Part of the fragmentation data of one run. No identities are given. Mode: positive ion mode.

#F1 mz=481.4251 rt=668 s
strong (>30%): 140.0670 439.2946 441.2954 442.3014 443.3094
medium (5-30%): 226.9451 232.0859 349.1938 357.9359 389.0211

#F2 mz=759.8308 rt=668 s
strong (>30%): 221.0847 226.9526 299.0557 423.2026 494.5663 566.8882 583.3901 647.4478 648.4495 756.4624

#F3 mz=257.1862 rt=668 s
strong (>30%): 129.9893 173.1064 177.1089 190.9631 198.1264 217.9008 238.1486 242.0739 255.1935

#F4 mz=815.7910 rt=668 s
strong (>30%): 150.1289 226.9545 294.9510 495.5725 680.5533
medium (5-30%): 190.1253 222.1245 363.2943 610.9063 656.1877

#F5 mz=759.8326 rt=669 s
strong (>30%): 535.3226 647.4470 648.4498 757.4609 758.2196
medium (5-30%): 430.9119 495.5861 503.0963 757.5447 758.0036

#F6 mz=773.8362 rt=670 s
strong (>30%): 226.9521 771.4893
medium (5-30%): 158.9600 283.0676 362.9247 430.9160 469.9332 566.8922 707.5010 770.6175

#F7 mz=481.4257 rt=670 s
strong (>30%): 441.2978 442.3035
medium (5-30%): 99.0508 197.2285 265.9682 274.1334 365.1935 443.2955 479.2240 479.5577

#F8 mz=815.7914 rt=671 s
strong (>30%): 158.9586 199.1699 213.0783 226.9480 320.8628 457.3399 494.5667 568.8235 811.5364 813.5701

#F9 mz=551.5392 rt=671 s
strong (>30%): 122.0954 226.9582 282.3016 312.2863 338.8066 370.7819 465.2514 481.2613 492.5416 549.3405

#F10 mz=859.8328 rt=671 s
strong (>30%): 226.9504 439.5049 441.2989 494.5696
medium (5-30%): 362.9242 495.5615 585.2812 660.8071 855.6299 856.6553

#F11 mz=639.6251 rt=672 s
strong (>30%): 174.1293 226.9540 569.3175 569.4554 570.3285 570.4531 572.4684
medium (5-30%): 303.2729 556.2273 636.4744

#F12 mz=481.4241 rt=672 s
strong (>30%): 133.0888 256.2993 278.0948 284.2912 441.2983 442.2977 474.2867 478.3621 479.2747 479.8849

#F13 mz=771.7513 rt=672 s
strong (>30%): 226.9492 430.9137 498.8994
medium (5-30%): 158.9627 362.9242 566.8892 634.8771 767.5726 769.5449 769.6265

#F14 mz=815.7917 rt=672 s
strong (>30%): 132.9946 226.9500 242.9233 270.9784 362.9247 455.3209 610.9318 652.5876 653.5948 813.5355

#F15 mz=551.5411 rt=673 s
strong (>30%): 260.2360 441.2119 481.2659 482.2619 483.2516 497.2798 498.2784 549.3559
medium (5-30%): 265.1350 532.4705

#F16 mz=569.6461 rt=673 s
strong (>30%): 158.9612 226.9489 294.9396 362.9282 363.9311 430.9136 566.6073
medium (5-30%): 431.9273 566.3397 566.6531

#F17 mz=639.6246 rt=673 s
strong (>30%): 108.0810 569.4509 570.4585 572.4689 637.4902
medium (5-30%): 265.9663 369.9014 569.3188 571.4755 637.4091

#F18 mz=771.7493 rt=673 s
strong (>30%): 226.9493 362.9286 498.9022 566.8879 634.8734
medium (5-30%): 158.9625 207.0108 430.9123 768.6166 769.6135

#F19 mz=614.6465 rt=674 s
strong (>30%): 191.1119 353.2685 362.2677 489.1885 507.1534 548.4657 548.5387 583.8912 611.4197 611.9308

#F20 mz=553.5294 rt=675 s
strong (>30%): 497.2786 498.2818 551.3543
medium (5-30%): 441.2136 499.2777 550.6299 551.6330
weak (<5%): 218.0716 260.2393 551.8214

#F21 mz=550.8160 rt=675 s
strong (>30%): 312.2849 363.1633 441.2194 464.5175 481.2675 497.2799 498.2832 529.4717 531.4669
medium (5-30%): 109.0884

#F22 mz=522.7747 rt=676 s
strong (>30%): 270.3171 320.8610 453.4028 455.3071 464.5237 520.5497 520.5830
medium (5-30%): 508.4733 519.3677 521.2476

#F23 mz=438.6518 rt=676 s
strong (>30%): 185.0753 186.2195 204.1747 219.9977 227.9368 242.2862 243.2895 347.1761 384.8804 410.4684

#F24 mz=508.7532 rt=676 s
strong (>30%): 256.2988 270.3265 437.2238 441.2949 446.4437 469.3316 470.3278 481.2853 506.3024 507.0683

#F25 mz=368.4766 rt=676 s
strong (>30%): 282.3134 326.3438
medium (5-30%): 135.0103 184.8859 197.9783 201.0476 268.9951 283.3209 312.3218 327.3494

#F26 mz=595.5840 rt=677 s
strong (>30%): 158.9656 184.8874 226.9521 294.9366 312.3394 388.8496 525.2817 549.6392 592.4214 593.3627

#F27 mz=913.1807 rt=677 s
strong (>30%): 494.5651 495.5688
medium (5-30%): 226.9510 362.9190 496.5692 522.5944 739.5132 759.5772
weak (<5%): 157.1326 317.1455

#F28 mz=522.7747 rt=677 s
strong (>30%): 270.3128 453.3884 455.3153 519.3140 520.3248 520.5822
medium (5-30%): 108.0775 464.5238 520.1374 520.2477

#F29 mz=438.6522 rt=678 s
strong (>30%): 233.1238 242.2826 284.2863 303.1719 315.1546 381.2654 401.2831 402.2563 436.2219 436.7831

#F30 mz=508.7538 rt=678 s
strong (>30%): 90.9738 256.2980 268.2998 341.1912 441.2932 469.3289 470.3304 506.4502 506.5633 507.1703

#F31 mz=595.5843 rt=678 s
strong (>30%): 158.9585 210.1140 226.9501 243.1183 252.8750 254.2849 362.9283 525.2957 593.3327 593.5270

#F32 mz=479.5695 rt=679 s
strong (>30%): 243.9366 441.2985 442.3015
medium (5-30%): 107.9707 109.1089 141.1381 166.0916 276.1661 307.1902 477.2191

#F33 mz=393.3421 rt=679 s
strong (>30%): 120.0042 133.0678 150.0255 158.9651 170.9947 311.1544 327.1073 339.2493 391.2034 391.2611

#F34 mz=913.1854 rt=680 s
strong (>30%): 494.5653 495.5700
medium (5-30%): 184.8908 200.9576 227.9541 479.4048 496.5703 498.5845 583.1878 624.2973

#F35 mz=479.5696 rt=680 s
strong (>30%): 226.9490 243.1121 256.2480 259.1165 294.1825 433.3317 441.2987 459.2796 477.2290 477.2704

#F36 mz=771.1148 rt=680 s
strong (>30%): 158.9619 226.9509 362.9198 430.9132 498.9008
medium (5-30%): 265.9614 497.3681 566.8877 767.5581 768.6086

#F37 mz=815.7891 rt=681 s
strong (>30%): 150.1287 226.9503 311.9344 353.1668 430.9044 439.5198 456.8331 634.8779 811.6518 812.8712

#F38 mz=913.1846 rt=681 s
strong (>30%): 494.5670 495.5663
medium (5-30%): 226.9485 248.0516 441.2779 496.5735 759.5892 761.5817 849.0995 911.5782

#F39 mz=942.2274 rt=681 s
strong (>30%): 226.9505 494.5640 495.5699
medium (5-30%): 197.9723 265.9627 362.9212 430.9142 496.5677 522.5983 939.6911

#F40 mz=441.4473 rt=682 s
strong (>30%): 438.5034 439.5065
medium (5-30%): 233.2395 243.2826 317.1826 371.1573 404.3947 438.2401 438.4420 439.2417

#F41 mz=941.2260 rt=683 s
strong (>30%): 226.9523 494.5655 495.5708
medium (5-30%): 227.9605 265.9626 352.1469 362.9227 430.9098 522.5910 523.6062

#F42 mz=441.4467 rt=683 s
strong (>30%): 438.5019 439.5076
medium (5-30%): 275.1120 284.3043 286.3109 369.1397 373.2265 438.2425 439.2321 439.3288

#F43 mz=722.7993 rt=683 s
strong (>30%): 158.9611 226.9529 265.9605 685.4373 718.8087 719.5110 719.8140 720.4761 720.8286
medium (5-30%): 122.0962

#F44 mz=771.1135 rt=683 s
strong (>30%): 226.9504 362.9258 769.6068
medium (5-30%): 265.9582 430.9159 498.8995 566.8925 634.8811 769.4451 769.5353

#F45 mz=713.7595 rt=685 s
strong (>30%): 129.9804 200.1175 226.9476 236.0409 355.2234 387.1713 498.8433 551.0861 711.4294 711.5789

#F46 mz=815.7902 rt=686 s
strong (>30%): 226.9508 287.1458 402.3929 430.9176 469.3292 752.5583 770.9340 813.5577 813.6421 813.8035

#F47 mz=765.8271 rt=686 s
strong (>30%): 158.9599 226.9509 362.9206 430.9148 468.1401 482.3118 494.5577 498.8911 566.9206 764.1860

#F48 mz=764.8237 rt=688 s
strong (>30%): 142.9384 216.9182 226.9514 430.9107 439.5038 456.8594 494.5686 584.5009 760.5844 762.5693

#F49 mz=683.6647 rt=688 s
strong (>30%): 107.9671 111.1158 226.9463 252.8798 257.9842 415.0284 457.2721 550.4794 613.3524 680.4738

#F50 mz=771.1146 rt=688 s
strong (>30%): 158.9634 226.9508 362.9287 430.9072 498.8996
medium (5-30%): 281.0360 566.8870 569.8779 767.5656 768.5317

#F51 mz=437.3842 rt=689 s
strong (>30%): 149.0258 184.8912 186.2222 219.2014 228.2399 273.0934 320.8591 371.1769 434.2991 435.2185

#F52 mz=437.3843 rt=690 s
strong (>30%): 130.9932 231.1048 270.2886 272.8036 302.2268 320.8598 393.2281 399.2767 434.2859 435.2216

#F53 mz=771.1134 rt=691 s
strong (>30%): 158.9644 226.9513 294.9339 430.9149 498.8987 566.8901
medium (5-30%): 362.9240 401.9373 768.6160 769.4980

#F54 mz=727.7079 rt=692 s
strong (>30%): 226.9447 685.4351 725.5877
medium (5-30%): 158.9716 227.9603 459.9518 473.8916 639.4538 657.3538 660.3741

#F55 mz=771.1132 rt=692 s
strong (>30%): 226.9514 430.9134 498.9008 566.8846 634.8892
medium (5-30%): 181.0553 367.1503 540.8886 636.4349 704.4290

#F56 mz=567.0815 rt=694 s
strong (>30%): 158.9645 226.9516 362.9250 430.9092
medium (5-30%): 98.9855 294.9436 363.9305 564.3333 565.3194 565.3660

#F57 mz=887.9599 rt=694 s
strong (>30%): 226.9508 362.9212 494.5663 495.5670 663.4068 775.5285 776.5322 777.5419 884.5157 885.3262

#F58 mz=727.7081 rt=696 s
strong (>30%): 120.9833 158.9615 270.9769 430.9446 490.3475 509.2492 524.8215 660.8061 685.4299 725.5933

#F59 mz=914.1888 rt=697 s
strong (>30%): 494.5659 495.5685
medium (5-30%): 140.1169 226.9514 265.9656 496.5660 503.2451 605.2634 911.6467 911.7217

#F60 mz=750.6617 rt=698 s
strong (>30%): 709.3792 710.3830 711.3820
medium (5-30%): 158.9595 712.3810
weak (<5%): 693.3539 694.3590 713.3821 747.8549 748.5670

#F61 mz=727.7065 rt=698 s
strong (>30%): 147.1129 226.9478 362.9208 443.3377 657.3648 685.4371 719.8708 725.3798 725.4802 725.5967

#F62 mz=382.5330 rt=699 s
strong (>30%): 53.0206 107.9605 158.1507 215.1017 226.9547 243.9351 296.3254 298.3268 317.2073 342.2286

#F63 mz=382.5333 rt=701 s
strong (>30%): 111.0404 147.0646 158.1544 158.9613 223.1017 226.9478 246.1159 296.3372 358.9877 363.3594

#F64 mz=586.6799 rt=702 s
strong (>30%): 135.1144 209.0400 252.2665 266.0043 311.9317 435.3922 583.4825 583.9059 584.3381 584.9030

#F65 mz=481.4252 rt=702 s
strong (>30%): 94.0670 127.1512 158.9664 209.0544 243.9543 409.1472 441.2968 442.3036 443.2961 478.2777

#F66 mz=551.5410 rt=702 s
strong (>30%): 156.0892 240.1402 277.2991 331.1698 481.2613 482.5262 494.5699 508.5443 549.4081 549.4650

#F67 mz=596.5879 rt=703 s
strong (>30%): 226.9504 594.5067 594.6484
medium (5-30%): 158.9609 282.3180 362.9335 460.9265 526.2960 553.4483 594.9325

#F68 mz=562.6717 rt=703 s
strong (>30%): 158.9612 226.9501 262.2502 265.9650 294.9352 362.9261 482.4666 528.4778 546.4877 547.4937

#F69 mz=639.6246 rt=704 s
strong (>30%): 127.0366 158.9635 394.3657 504.9327 517.2047 569.3077 570.3060 637.3701 637.4167 637.4985

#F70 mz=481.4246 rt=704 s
strong (>30%): 423.2739 441.2990 474.3211
medium (5-30%): 201.0898 209.0350 209.1146 221.1057 256.2644 275.1161 408.4105

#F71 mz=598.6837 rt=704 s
strong (>30%): 226.9530 595.3830 596.3871
medium (5-30%): 245.1396 312.2934 342.3283 355.2158 362.9241 595.5089 596.6262

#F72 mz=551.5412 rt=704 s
strong (>30%): 481.2641 508.5421 509.5433
medium (5-30%): 133.0887 434.1800 482.2642 489.5887 494.5812 549.3286 549.4037

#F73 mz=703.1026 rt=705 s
strong (>30%): 226.9506 430.9135 498.9005
medium (5-30%): 158.9649 265.9710 362.9239 522.5273 540.5259 566.8890 701.3966

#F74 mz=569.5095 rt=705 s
strong (>30%): 158.9643 226.9492 362.9253 430.9165
medium (5-30%): 265.9565 399.2729 530.5264 566.6116 567.3204 567.6159

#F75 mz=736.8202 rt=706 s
strong (>30%): 158.9640 215.0710 226.9527 233.0787 279.0878 362.9273 430.9142 733.4850 734.4614 734.4946

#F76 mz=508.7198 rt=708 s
strong (>30%): 256.2612 257.2619 284.2939 304.9763 442.2951 466.5010 505.5381 506.5452 507.2094
medium (5-30%): 505.3302

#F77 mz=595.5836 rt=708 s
strong (>30%): 158.9693 184.8936 264.2735 294.9378 362.9262 430.9200 525.2868 553.4549 555.4502 592.6390

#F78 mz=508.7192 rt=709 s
strong (>30%): 256.2623 257.2658 284.2947 304.9759 438.2364 441.2953 442.2968 467.5051 505.5475 506.5583

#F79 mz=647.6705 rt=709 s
strong (>30%): 122.0972 158.0314 223.0981 226.9498 257.1021 267.1047 423.2017 535.3276 536.3245 645.4768

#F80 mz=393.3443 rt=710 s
strong (>30%): 158.9624 205.9637 226.9494 391.1900
medium (5-30%): 167.0315 167.1370 221.1585 258.9657 268.1367 284.2905

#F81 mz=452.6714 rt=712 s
strong (>30%): 120.9829 122.0905 160.1245 210.9858 213.0778 228.2636 285.9402 384.2041 393.2064 450.4582

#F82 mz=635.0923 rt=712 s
strong (>30%): 158.9642 226.9528 362.9236 430.9146
medium (5-30%): 265.9589 498.9062 569.3165 570.3198 632.2813 633.5212

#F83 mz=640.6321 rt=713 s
strong (>30%): 158.9658 282.3109 311.2933 569.3200 570.3230 571.4401 574.4825 576.4961 637.3978 638.4135

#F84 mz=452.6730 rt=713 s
strong (>30%): 179.1724 187.0699 283.0907 371.1569 383.0507 383.0935 405.9643 409.2224 450.3275 450.8893

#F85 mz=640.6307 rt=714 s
strong (>30%): 122.0928 215.0782 231.0834 327.1973 379.1892 569.3152 637.4172 637.4993 638.3786 638.6171

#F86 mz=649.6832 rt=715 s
strong (>30%): 158.9638 213.0789 226.9529 430.9187 447.9078 537.3533 647.4496
medium (5-30%): 362.9287 535.3325 646.5365

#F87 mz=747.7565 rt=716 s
strong (>30%): 709.3801 710.3831 711.3789
medium (5-30%): 226.9527 251.0896
weak (<5%): 430.9174 694.3464 712.3771 744.8290 745.5588

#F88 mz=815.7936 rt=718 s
strong (>30%): 130.9936 134.9887 226.9534 232.9104 270.9803 325.8408 351.9550 589.3486 677.4363 813.6319

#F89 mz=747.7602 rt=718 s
strong (>30%): 709.3795 710.3828 711.3768
medium (5-30%): 205.0816 226.9546 251.0890 269.1001 693.3535 744.5365 744.8275

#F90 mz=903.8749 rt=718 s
strong (>30%): 226.9509
medium (5-30%): 158.9621 227.9524 294.9380 362.9249 430.9147 634.8748 702.8629 770.8517 900.6434

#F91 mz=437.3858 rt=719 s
strong (>30%): 117.8879 186.1840 263.1996 265.9602 299.0963 388.8629 393.2071 393.3176 434.2989 435.1730

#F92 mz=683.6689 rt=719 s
strong (>30%): 121.0985 133.0353 136.1078 147.0663 200.9620 226.9523 566.8912 597.3224 680.5421 681.5214

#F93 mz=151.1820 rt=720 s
strong (>30%): 134.0964 135.1036
medium (5-30%): 93.0560 103.0590 107.0728 121.0879 132.0937 136.1061 136.9728 149.1247

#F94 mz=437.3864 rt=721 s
strong (>30%): 162.9998 301.1765 313.1855 320.8612 367.2784 434.1983 434.3075 435.2376 435.7671

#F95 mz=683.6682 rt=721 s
strong (>30%): 158.9670 198.0667 226.9514 430.9090 447.9036 613.3369 616.0540 629.9410 681.3834 681.5356

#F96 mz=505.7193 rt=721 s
strong (>30%): 256.2608 284.2936 437.2331 503.2833
medium (5-30%): 158.1510 226.9561 256.2999 441.2935 459.2136 475.8018

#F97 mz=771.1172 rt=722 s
strong (>30%): 158.9614 226.9499 430.9124 498.9023
medium (5-30%): 362.9258 494.5583 566.8905 634.8677 702.8683 769.6064

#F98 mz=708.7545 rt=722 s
strong (>30%): 495.2674 551.3254 552.3301
medium (5-30%): 226.9484 439.2025 496.2730 663.4557 664.4528 665.4534 706.8004

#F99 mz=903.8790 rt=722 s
strong (>30%): 158.9635 226.9524
medium (5-30%): 208.0358 227.9624 362.9226 430.9139 498.9010 634.8821 702.8675 770.8494

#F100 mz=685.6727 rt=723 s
strong (>30%): 683.4308
medium (5-30%): 158.9616 226.9475 311.2968 362.9205 395.1103 430.9310 441.3172 496.2654 665.4523

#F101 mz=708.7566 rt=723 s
strong (>30%): 495.2645 496.2685 551.3284 663.4520 664.4530
medium (5-30%): 226.9506 439.2040 552.3322 607.3906 608.3894

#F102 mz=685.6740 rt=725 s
strong (>30%): 683.4342

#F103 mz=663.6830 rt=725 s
strong (>30%): 383.1380 439.2021 495.2652 607.3920 661.4638
medium (5-30%): 158.9613 226.9504 430.9093 496.2728 551.3226

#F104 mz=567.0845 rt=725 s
strong (>30%): 158.9646 226.9491 362.9251 430.9150
medium (5-30%): 262.2605 295.9474 322.3189 363.9272 564.6074 565.3712

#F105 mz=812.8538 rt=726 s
strong (>30%): 150.1268
medium (5-30%): 151.1293
weak (<5%): 135.1033 148.1140 226.9492 270.9779 336.9281 673.8907 685.4394 810.6182

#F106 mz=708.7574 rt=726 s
strong (>30%): 495.2667 551.3282 663.4546 664.4579
medium (5-30%): 439.2025 496.2690 552.3307 607.3913 608.3945 665.4601

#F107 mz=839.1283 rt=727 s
strong (>30%): 173.0767 226.9516
medium (5-30%): 158.9632 174.0803 174.1258 430.9106 498.8943 566.8865 634.8763 702.8539

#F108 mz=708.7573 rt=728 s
strong (>30%): 495.2666 551.3283 663.4545 664.4573
medium (5-30%): 439.2037 496.2688 552.3315 607.3908 608.3931 665.4617

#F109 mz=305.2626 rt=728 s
strong (>30%): 71.0717 114.9486 254.1268 263.0058 278.1530 285.7645 303.1056 303.1412

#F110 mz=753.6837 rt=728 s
strong (>30%): 94.0641 685.4342 686.4372
medium (5-30%): 95.0669 226.9469 419.2439 424.2714 687.4407 750.5878 751.5181

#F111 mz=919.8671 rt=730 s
strong (>30%): 257.1625
medium (5-30%): 258.1643 259.1432 261.1968 262.1973 431.0177 685.6056
weak (<5%): 363.0139 465.3429 551.4540

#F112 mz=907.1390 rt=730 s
strong (>30%): 227.0047 245.1607 635.0318 903.7789
medium (5-30%): 243.1437 244.0044 363.0132 431.0207 703.0361 904.7942

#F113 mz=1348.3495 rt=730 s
strong (>30%): 685.6036 686.6099
medium (5-30%): 227.0056 573.0378 687.6162 727.6129 727.6505 856.0663 999.9844 1023.5011

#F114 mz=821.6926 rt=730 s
strong (>30%): 685.6049 686.6113
medium (5-30%): 162.1663 163.1678 164.1837 227.0042 487.4690 683.6130 687.6135 818.8506

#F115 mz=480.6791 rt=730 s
strong (>30%): 108.1110 157.1707 176.9986 227.0101 233.0472 266.0395 266.8972 343.7757 393.3304 441.4078

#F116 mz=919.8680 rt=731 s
strong (>30%): 257.1635
medium (5-30%): 227.0060 258.1652 259.1428 261.1928 266.0244 363.0206 685.5966 686.6161 832.7661

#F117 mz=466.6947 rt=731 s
strong (>30%): 159.0042 159.0325 172.1603 226.9985 233.1931 262.1971 266.0239 362.6626 463.8972 464.4139

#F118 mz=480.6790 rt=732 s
strong (>30%): 177.1052 229.2377 232.1240 256.2642 275.1703 354.3716 441.3000 478.2843 478.3332
medium (5-30%): 478.5420

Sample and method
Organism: Cyanobacteria
Acquired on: maXis
Preparation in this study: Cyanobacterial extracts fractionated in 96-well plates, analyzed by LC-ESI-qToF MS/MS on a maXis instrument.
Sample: method: LC-ESI-qToF MS/MS, maXis
Project: Cyanobacteria
